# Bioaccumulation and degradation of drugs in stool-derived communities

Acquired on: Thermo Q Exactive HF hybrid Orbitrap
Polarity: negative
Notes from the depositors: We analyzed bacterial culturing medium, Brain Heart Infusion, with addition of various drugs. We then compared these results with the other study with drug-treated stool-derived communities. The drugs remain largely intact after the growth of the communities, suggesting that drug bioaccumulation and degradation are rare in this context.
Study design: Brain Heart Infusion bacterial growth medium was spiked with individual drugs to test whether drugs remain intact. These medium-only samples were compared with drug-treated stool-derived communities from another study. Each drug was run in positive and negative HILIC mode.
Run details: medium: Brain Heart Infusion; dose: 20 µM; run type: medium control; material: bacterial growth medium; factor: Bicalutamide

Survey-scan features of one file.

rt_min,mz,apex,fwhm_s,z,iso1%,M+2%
1.61,440.166,2.9e5,11,-,-,-
1.61,446.215,2.9e5,3,-,-,-
1.61,478.186,2.8e5,3,-,-,-
1.61,189.040,2.1e5,5,-,-,-
1.61,431.161,1.7e5,6,-,-,-
1.61,174.023,1.7e5,7,-,-,-
1.61,261.059,1.7e5,2,-,-,-
1.61,87.023,1.7e5,7,-,-,-
1.61,348.076,1.6e5,4,-,-,-
1.61,292.996,1.6e5,2,-,-,-
1.62,254.090,9.6e5,4,-,-,-
1.62,239.077,7.6e5,4,-,-,-
1.62,129.019,7.0e5,8,-,-,-
1.62,170.023,3.7e5,5,-,-,-
1.62,279.093,2.9e5,9,-,-,-
1.62,181.017,2.5e5,11,-,-,-
1.62,437.241,2.0e5,9,-,-,-
1.62,457.231,2.0e5,9,-,-,-
1.62,347.146,1.8e5,5,-,-,-
1.62,522.176,1.5e5,4,-,-,-
1.62,136.053,1.5e5,4,-,-,-
1.62,621.327,1.3e5,6,-,-,-
1.62,160.061,8.6e5,8,-,-,-
1.62,325.081,5.0e5,8,-,-,-
1.62,197.042,4.0e5,4,-,-,-
1.62,372.160,3.9e5,5,-,-,-
1.62,191.002,3.3e5,5,-,-,-
1.62,187.022,2.7e5,4,-,-,-
1.62,383.144,2.0e5,4,-,-,-
1.62,236.999,1.4e5,9,-,-,-
1.63,180.052,4.3e5,6,-,-,-
1.63,133.023,4.2e5,7,-,-,-
1.63,376.174,3.9e5,3,-,-,-
1.63,139.006,2.0e5,5,-,-,-
1.63,402.188,1.8e5,6,-,-,-
1.63,461.087,1.6e5,4,-,-,-
1.63,653.352,1.5e5,3,-,-,-
1.63,172.020,1.3e5,5,-,-,-
1.64,277.096,8.6e5,9,-,-,-
1.64,505.229,3.9e5,5,-,-,-
